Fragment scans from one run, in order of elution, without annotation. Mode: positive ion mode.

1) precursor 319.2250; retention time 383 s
{"peaks": [[97.0650, 130], [101.0612, 58], [109.0660, 89], [113.0623, 68], [123.0825, 69], [123.1207, 57], [124.0835, 64], [135.0804, 84], [147.0778, 87], [153.0193, 64], [177.0892, 70], [191.1045, 63], [263.1614, 58], [319.2231, 1000]]}

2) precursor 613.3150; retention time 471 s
{"peaks": [[123.0416, 1000], [137.0566, 339], [179.0686, 316], [181.0827, 492], [195.0985, 331], [197.0783, 436], [209.0807, 439], [223.0919, 305], [237.1087, 365], [283.1154, 330], [295.1162, 287], [295.1527, 364], [339.1429, 297], [341.1572, 455]]}

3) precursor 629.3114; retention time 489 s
{"peaks": [[123.0416, 1000], [137.0571, 418], [179.1041, 278], [181.0850, 443], [195.0988, 393], [197.0786, 466], [209.0792, 588], [237.1132, 416], [251.1255, 296], [255.1212, 453], [295.1525, 324], [329.1570, 619], [369.1899, 294], [385.1845, 350]]}

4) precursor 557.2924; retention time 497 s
{"peaks": [[123.0414, 1000], [123.0804, 370], [137.0564, 303], [179.0676, 285], [181.0840, 592], [183.0636, 277], [195.0992, 405], [197.0785, 382], [209.0812, 392], [237.1110, 612], [255.1189, 328], [295.1526, 352], [311.1451, 268], [313.1605, 287]]}

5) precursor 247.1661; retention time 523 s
{"peaks": [[83.0612, 62], [123.0805, 83], [124.0878, 1000], [133.1022, 48], [148.0882, 203], [165.1152, 104], [212.1469, 71]]}

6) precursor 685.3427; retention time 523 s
{"peaks": [[123.0410, 1000], [137.0573, 549], [177.0876, 404], [181.0838, 632], [193.0823, 386], [195.0995, 559], [197.0786, 616], [209.0762, 529], [237.1097, 709], [253.1042, 419], [255.1200, 555], [295.1530, 386], [329.1586, 697], [341.1570, 458]]}

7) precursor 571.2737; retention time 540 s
{"peaks": [[123.0422, 1000], [137.0571, 686], [181.0830, 592], [183.0627, 343], [193.0836, 297], [195.0995, 376], [197.0783, 574], [209.0781, 636], [237.1082, 407], [251.1266, 302], [255.1200, 445], [325.1624, 341], [329.1573, 513], [569.2938, 393]]}

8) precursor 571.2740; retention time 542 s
{"peaks": [[123.0424, 847], [137.0580, 543], [181.0825, 709], [195.0988, 520], [197.0766, 569], [209.0769, 659], [223.0936, 517], [237.1103, 658], [255.1205, 592], [295.1520, 497], [297.1304, 385], [311.1469, 458], [325.1647, 407], [329.1576, 1000]]}

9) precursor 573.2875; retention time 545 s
{"peaks": [[123.0420, 832], [137.0576, 759], [139.0749, 467], [179.1048, 370], [181.0831, 911], [183.0638, 380], [195.0981, 603], [197.0780, 815], [209.0810, 509], [223.0935, 436], [237.1114, 533], [255.1209, 745], [267.1206, 409], [329.1564, 1000]]}

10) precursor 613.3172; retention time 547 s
{"peaks": [[123.0415, 1000], [123.0797, 374], [137.0577, 490], [181.0834, 515], [195.0999, 442], [209.0785, 560], [223.0949, 332], [237.1079, 394], [253.1047, 339], [295.1503, 477], [309.1295, 329], [311.1463, 358], [329.1574, 551], [341.1592, 403]]}

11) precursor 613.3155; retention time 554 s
{"peaks": [[123.0419, 1000], [137.0576, 585], [181.0840, 769], [195.0996, 449], [197.0794, 610], [209.0781, 715], [223.0947, 536], [237.1104, 634], [255.1187, 404], [295.1495, 506], [309.1678, 390], [311.1454, 492], [325.1604, 367], [329.1571, 826]]}

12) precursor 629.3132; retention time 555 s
{"peaks": [[123.0421, 954], [137.0576, 607], [181.0844, 792], [195.0993, 469], [197.0777, 755], [209.0795, 648], [237.1090, 451], [251.1262, 538], [255.1210, 843], [267.1208, 443], [323.1484, 483], [325.1621, 458], [329.1587, 1000], [341.1566, 430]]}

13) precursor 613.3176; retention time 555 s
{"peaks": [[123.0410, 960], [137.0574, 596], [181.0831, 863], [195.0993, 631], [197.0791, 597], [209.0791, 687], [237.1093, 739], [253.1053, 599], [295.1158, 454], [295.1522, 550], [311.1468, 734], [313.1618, 472], [323.1471, 401], [329.1575, 1000]]}

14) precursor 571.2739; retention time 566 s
{"peaks": [[123.0424, 897], [123.0819, 419], [137.0569, 689], [179.1053, 462], [181.0837, 863], [193.0832, 437], [195.1000, 461], [197.0776, 677], [209.0782, 512], [237.1101, 669], [255.1211, 605], [267.1203, 447], [311.1448, 429], [329.1566, 1000]]}

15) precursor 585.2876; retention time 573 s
{"peaks": [[123.0415, 987], [123.0811, 569], [137.0578, 661], [181.0845, 806], [193.0826, 493], [195.0990, 564], [197.0783, 801], [209.0790, 912], [237.1102, 535], [255.1191, 507], [267.1192, 569], [311.1459, 544], [329.1565, 1000], [341.1558, 629]]}

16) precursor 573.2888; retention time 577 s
{"peaks": [[123.0416, 1000], [123.0804, 575], [137.0578, 439], [181.0840, 652], [195.0998, 493], [197.0791, 754], [209.0777, 399], [223.0929, 432], [237.1093, 478], [255.1199, 551], [295.1510, 331], [311.1444, 334], [329.1586, 728], [571.4672, 577]]}

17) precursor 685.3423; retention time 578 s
{"peaks": [[123.0417, 1000], [137.0570, 464], [181.0836, 572], [193.0841, 400], [195.0991, 465], [197.0783, 392], [209.0783, 602], [237.1088, 493], [255.1214, 580], [329.1566, 708], [341.1562, 495], [369.1897, 468], [381.1868, 426], [385.1824, 397]]}

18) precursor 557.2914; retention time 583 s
{"peaks": [[123.0417, 1000], [123.0796, 363], [137.0580, 478], [179.0690, 424], [181.0830, 600], [195.0984, 507], [197.0786, 528], [209.0777, 386], [223.0943, 394], [235.1296, 427], [237.1104, 702], [255.1211, 364], [295.1507, 428], [555.2813, 351]]}

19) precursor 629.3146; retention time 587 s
{"peaks": [[123.0408, 794], [137.0576, 434], [181.0847, 630], [195.0991, 353], [197.0786, 559], [209.0790, 511], [237.1095, 379], [255.1199, 525], [311.1458, 311], [313.1627, 314], [323.1454, 307], [325.1622, 309], [329.1572, 1000], [341.1573, 521]]}

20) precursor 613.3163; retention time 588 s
{"peaks": [[123.0417, 1000], [123.0815, 418], [137.0574, 601], [181.0835, 783], [195.1004, 465], [209.0784, 636], [237.1101, 467], [251.1260, 451], [295.1520, 452], [309.1676, 428], [311.1482, 416], [329.1565, 740], [341.1567, 476], [613.3210, 429]]}

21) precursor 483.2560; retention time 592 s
{"peaks": [[109.1021, 318], [123.0424, 1000], [137.0583, 317], [139.0745, 300], [163.0735, 312], [177.0896, 320], [179.1067, 339], [181.0841, 651], [193.0838, 366], [195.0983, 399], [209.0784, 499], [223.0943, 321], [237.1103, 638], [295.1534, 387]]}

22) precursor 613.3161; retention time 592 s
{"peaks": [[123.0422, 995], [123.0809, 676], [137.0563, 792], [181.0842, 962], [195.1011, 712], [209.0790, 549], [223.0948, 523], [237.1102, 604], [251.1249, 477], [255.1199, 541], [295.1516, 668], [311.1481, 659], [329.1563, 1000], [341.1571, 562]]}

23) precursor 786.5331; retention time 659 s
{"peaks": [[123.0405, 137], [124.0871, 1000], [195.1007, 106], [209.0788, 101], [237.1098, 155], [255.1206, 105], [495.2679, 351], [496.2700, 97], [551.3277, 446], [552.3345, 171], [607.3893, 396], [608.3981, 164], [663.4537, 343], [664.4557, 143]]}

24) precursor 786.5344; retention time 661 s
{"peaks": [[124.0870, 1000], [125.0890, 65], [137.0584, 65], [181.0841, 56], [195.0999, 54], [495.2653, 293], [496.2697, 121], [551.3303, 349], [552.3314, 134], [607.3923, 387], [608.3962, 182], [609.4003, 64], [663.4548, 358], [664.4567, 207]]}

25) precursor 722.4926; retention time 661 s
{"peaks": [[439.2035, 163], [495.2672, 864], [496.2696, 349], [497.2709, 64], [551.3290, 916], [552.3326, 384], [553.3347, 88], [607.3910, 1000], [608.3939, 351], [609.3959, 99], [663.4534, 701], [664.4577, 317], [665.4629, 81], [685.4363, 264]]}

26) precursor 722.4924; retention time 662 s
{"peaks": [[439.2045, 176], [495.2662, 964], [496.2701, 271], [551.3289, 1000], [552.3332, 398], [553.3370, 69], [607.3912, 824], [608.3951, 347], [609.3965, 78], [663.4536, 598], [664.4605, 272], [665.4598, 59], [685.4376, 284], [686.4426, 68]]}

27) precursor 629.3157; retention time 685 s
{"peaks": [[123.0411, 611], [137.0575, 356], [181.0847, 360], [195.0988, 339], [197.0773, 329], [209.0788, 387], [223.0936, 344], [237.1089, 375], [255.1211, 436], [311.1468, 420], [313.1636, 370], [325.1608, 270], [329.1581, 1000], [341.1583, 318]]}

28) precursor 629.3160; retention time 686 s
{"peaks": [[123.0422, 593], [181.0834, 366], [195.0998, 314], [197.0791, 339], [209.0781, 340], [211.0931, 357], [237.1104, 338], [255.1215, 557], [295.1527, 346], [311.1472, 521], [313.1652, 340], [323.1461, 318], [325.1622, 321], [329.1579, 1000]]}

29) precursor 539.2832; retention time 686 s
{"peaks": [[123.0422, 276], [124.0881, 107], [181.0828, 123], [193.0844, 88], [195.0993, 85], [209.0787, 95], [237.1099, 136], [251.1254, 107], [277.1413, 96], [281.2961, 196], [282.2799, 1000], [283.2838, 213], [295.1534, 151], [299.3071, 242]]}

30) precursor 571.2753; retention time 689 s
{"peaks": [[123.0417, 1000], [137.0574, 493], [181.0836, 622], [195.0997, 603], [197.0777, 586], [209.0788, 541], [237.1108, 491], [255.1213, 588], [267.1228, 492], [295.1502, 371], [311.1472, 404], [313.1635, 463], [329.1561, 852], [569.2913, 373]]}

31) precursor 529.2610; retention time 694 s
{"peaks": [[123.0420, 1000], [124.0867, 338], [137.0588, 524], [181.0846, 782], [193.0835, 329], [195.0993, 369], [197.0784, 527], [209.0783, 500], [223.0939, 428], [237.1117, 451], [255.1215, 427], [267.1207, 667], [329.1598, 405], [529.2616, 357]]}

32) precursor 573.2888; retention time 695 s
{"peaks": [[123.0416, 959], [137.0572, 401], [181.0833, 673], [183.0620, 412], [195.1015, 531], [197.0786, 573], [209.0787, 390], [211.0944, 295], [237.1091, 351], [255.1194, 614], [267.1192, 355], [295.1519, 334], [329.1583, 1000], [571.3051, 309]]}

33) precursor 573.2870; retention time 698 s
{"peaks": [[123.0424, 876], [137.0577, 485], [181.0837, 853], [193.0849, 406], [195.0997, 585], [197.0779, 766], [209.0793, 400], [237.1093, 608], [251.1247, 334], [255.1202, 748], [267.1223, 479], [295.1522, 328], [325.1635, 323], [329.1566, 1000]]}

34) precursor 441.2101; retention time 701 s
{"peaks": [[123.0417, 1000], [137.0576, 581], [177.0892, 319], [179.0680, 375], [181.0840, 802], [193.0841, 564], [195.0994, 511], [197.0777, 466], [209.0788, 671], [235.1291, 322], [237.1090, 710], [255.1199, 863], [295.1516, 362], [311.1465, 471]]}

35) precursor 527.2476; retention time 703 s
{"peaks": [[123.0419, 1000], [137.0571, 399], [181.0833, 900], [183.0625, 380], [195.1005, 589], [197.0794, 403], [209.0777, 854], [223.0951, 548], [237.1103, 646], [251.1243, 367], [267.1196, 587], [281.1358, 414], [283.1134, 421], [295.1511, 336]]}

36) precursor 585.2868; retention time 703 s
{"peaks": [[123.0417, 720], [137.0567, 417], [181.0842, 688], [195.0998, 359], [197.0773, 358], [209.0784, 717], [237.1087, 478], [255.1209, 398], [267.1210, 477], [295.1530, 361], [311.1470, 386], [325.1627, 348], [329.1570, 1000], [341.1552, 379]]}

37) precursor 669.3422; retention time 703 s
{"peaks": [[123.0419, 1000], [137.0582, 622], [181.0837, 774], [197.0779, 777], [209.0777, 757], [237.1095, 976], [255.1218, 846], [295.1495, 771], [311.1454, 739], [323.1465, 538], [325.1612, 556], [329.1584, 956], [341.1584, 554], [369.1886, 600]]}

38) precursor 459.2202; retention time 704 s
{"peaks": [[123.0417, 1000], [137.0576, 481], [165.0509, 483], [179.0670, 341], [181.0837, 693], [183.0620, 492], [195.1006, 321], [197.0789, 781], [237.1106, 494], [253.1414, 320], [255.1210, 948], [269.1370, 596], [329.1585, 362], [457.2440, 307]]}

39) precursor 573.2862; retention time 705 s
{"peaks": [[123.0417, 1000], [137.0573, 377], [181.0836, 763], [193.0820, 344], [195.0987, 500], [197.0791, 560], [209.0790, 435], [237.1095, 625], [255.1207, 388], [267.1206, 341], [295.1515, 447], [311.1439, 384], [329.1560, 739], [573.2902, 336]]}

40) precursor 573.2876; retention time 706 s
{"peaks": [[123.0414, 1000], [137.0575, 829], [181.0828, 650], [195.0992, 423], [197.0787, 801], [209.0782, 460], [223.0943, 382], [237.1088, 614], [251.1262, 423], [255.1208, 793], [295.1499, 390], [311.1455, 424], [329.1574, 942], [573.2903, 364]]}

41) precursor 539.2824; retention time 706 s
{"peaks": [[123.0420, 1000], [181.0840, 997], [193.0834, 483], [195.0994, 605], [197.0797, 460], [209.0779, 570], [221.1153, 484], [223.0944, 622], [235.1315, 541], [237.1108, 918], [251.1261, 572], [282.2796, 611], [295.1523, 647], [539.2793, 553]]}

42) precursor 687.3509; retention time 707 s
{"peaks": [[123.0410, 816], [137.0574, 426], [195.0993, 435], [197.0797, 603], [209.0786, 403], [237.1112, 305], [255.1195, 570], [311.1464, 308], [329.1570, 1000], [341.1571, 333], [369.1895, 320], [381.1869, 328], [385.1839, 465], [685.4330, 412]]}

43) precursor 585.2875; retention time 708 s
{"peaks": [[123.0414, 864], [137.0585, 456], [181.0833, 434], [193.0839, 320], [195.0990, 393], [197.0801, 505], [209.0771, 798], [223.0933, 376], [237.1115, 654], [255.1223, 485], [311.1457, 380], [325.1609, 338], [329.1576, 1000], [341.1562, 429]]}

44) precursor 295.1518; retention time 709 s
{"peaks": [[123.0417, 184], [123.0813, 131], [179.0680, 1000], [180.0724, 95], [181.0810, 82], [195.0975, 205], [207.0978, 84], [223.0923, 85], [235.0948, 157], [235.1307, 95], [237.1097, 969], [293.1374, 244], [293.1709, 139], [295.1527, 217]]}

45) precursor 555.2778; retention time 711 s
{"peaks": [[123.0418, 1000], [137.0577, 388], [181.0833, 596], [193.0835, 317], [195.0977, 358], [197.0786, 397], [209.0790, 415], [223.0948, 360], [237.1110, 835], [253.1051, 322], [255.1201, 311], [295.1523, 489], [552.6345, 374], [553.2961, 343]]}

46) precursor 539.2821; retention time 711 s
{"peaks": [[123.0420, 1000], [181.0836, 854], [193.0831, 363], [195.0993, 450], [209.0798, 416], [221.1163, 358], [235.1298, 344], [237.1099, 651], [279.1214, 335], [282.2795, 380], [293.1355, 374], [295.1141, 410], [295.1531, 615], [539.2899, 354]]}

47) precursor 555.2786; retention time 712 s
{"peaks": [[123.0419, 1000], [137.0578, 389], [181.0833, 582], [193.0833, 268], [195.0984, 359], [197.0790, 364], [209.0785, 353], [223.0934, 281], [237.1095, 389], [251.1255, 290], [253.1044, 259], [295.1510, 342], [309.1672, 246], [552.6363, 427]]}

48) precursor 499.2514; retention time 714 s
{"peaks": [[123.0422, 1000], [137.0577, 423], [179.0668, 347], [179.1030, 323], [181.0840, 788], [195.1001, 401], [197.0779, 604], [209.0800, 551], [223.0940, 368], [237.1095, 640], [255.1203, 482], [267.1219, 320], [295.1519, 361], [369.1868, 406]]}

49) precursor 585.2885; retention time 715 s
{"peaks": [[123.0420, 842], [137.0573, 643], [181.0839, 987], [195.0988, 898], [197.0785, 686], [209.0785, 1000], [237.1113, 738], [255.1198, 761], [267.1201, 499], [311.1476, 506], [313.1631, 592], [325.1606, 425], [329.1580, 845], [341.1565, 682]]}

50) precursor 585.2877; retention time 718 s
{"peaks": [[123.0419, 917], [137.0580, 469], [181.0821, 438], [183.0629, 412], [197.0791, 679], [209.0777, 1000], [223.0940, 409], [237.1100, 508], [255.1228, 471], [267.1214, 642], [295.1519, 461], [311.1487, 484], [313.1642, 452], [329.1587, 906]]}

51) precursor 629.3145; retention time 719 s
{"peaks": [[123.0418, 572], [137.0582, 447], [181.0842, 573], [183.0636, 303], [195.0988, 327], [197.0784, 407], [209.0783, 298], [237.1097, 431], [255.1214, 490], [313.1635, 359], [323.1482, 323], [325.1620, 400], [329.1580, 1000], [341.1591, 353]]}

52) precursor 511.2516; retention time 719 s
{"peaks": [[121.0623, 349], [123.0422, 1000], [137.0573, 310], [181.0832, 594], [193.0841, 492], [195.0995, 301], [197.0790, 372], [209.0782, 502], [223.0952, 349], [237.1093, 570], [251.1255, 352], [267.1208, 419], [295.1527, 363], [509.2498, 325]]}

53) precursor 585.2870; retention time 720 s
{"peaks": [[123.0419, 678], [137.0578, 535], [181.0824, 570], [195.0998, 373], [197.0789, 466], [209.0787, 802], [237.1099, 446], [255.1210, 398], [267.1205, 433], [295.1500, 403], [311.1484, 666], [313.1615, 458], [329.1570, 1000], [341.1579, 439]]}

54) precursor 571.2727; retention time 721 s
{"peaks": [[123.0423, 1000], [137.0572, 836], [181.0837, 592], [195.0992, 459], [197.0785, 587], [209.0775, 491], [211.0933, 357], [223.0958, 384], [237.1085, 680], [255.1199, 538], [295.1516, 372], [311.1461, 466], [325.1620, 365], [329.1579, 951]]}

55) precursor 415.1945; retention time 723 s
{"peaks": [[123.0424, 556], [137.0570, 267], [179.0683, 251], [181.0834, 237], [183.0633, 260], [195.1003, 236], [197.0789, 336], [209.0783, 1000], [223.0934, 375], [251.0898, 245], [255.1192, 934], [267.1177, 285], [283.1144, 273], [415.2006, 225]]}

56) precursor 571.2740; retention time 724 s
{"peaks": [[123.0415, 1000], [137.0575, 471], [179.0668, 307], [181.0829, 712], [183.0625, 307], [195.0991, 383], [197.0782, 735], [209.0790, 448], [237.1097, 555], [255.1202, 475], [267.1185, 334], [295.1526, 439], [311.1469, 370], [329.1586, 545]]}

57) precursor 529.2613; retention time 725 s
{"peaks": [[123.0412, 1000], [137.0572, 697], [179.0677, 348], [181.0827, 586], [193.0839, 389], [195.0991, 390], [197.0791, 633], [209.0775, 785], [237.1102, 490], [255.1207, 556], [267.1207, 536], [283.1137, 400], [527.2836, 381], [529.2612, 390]]}

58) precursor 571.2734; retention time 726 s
{"peaks": [[123.0416, 1000], [137.0575, 517], [181.0831, 757], [193.0834, 307], [195.0994, 569], [197.0786, 608], [209.0794, 665], [237.1088, 550], [255.1205, 492], [267.1209, 328], [295.1514, 339], [311.1460, 454], [329.1589, 478], [569.2947, 346]]}

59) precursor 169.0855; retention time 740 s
{"peaks": [[70.9586, 72], [72.9379, 124], [84.9604, 1000], [85.9622, 53], [90.9031, 91], [96.9990, 45], [102.9716, 56], [109.0664, 48], [111.0799, 52], [113.9640, 83], [123.0788, 107], [128.9542, 47], [131.9754, 107], [139.0047, 55]]}

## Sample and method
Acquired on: maXis
Run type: blank
Method: RP-HPLC C18, LC-MS/MS, maXis
Data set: HE test - plasma - untargeted MS
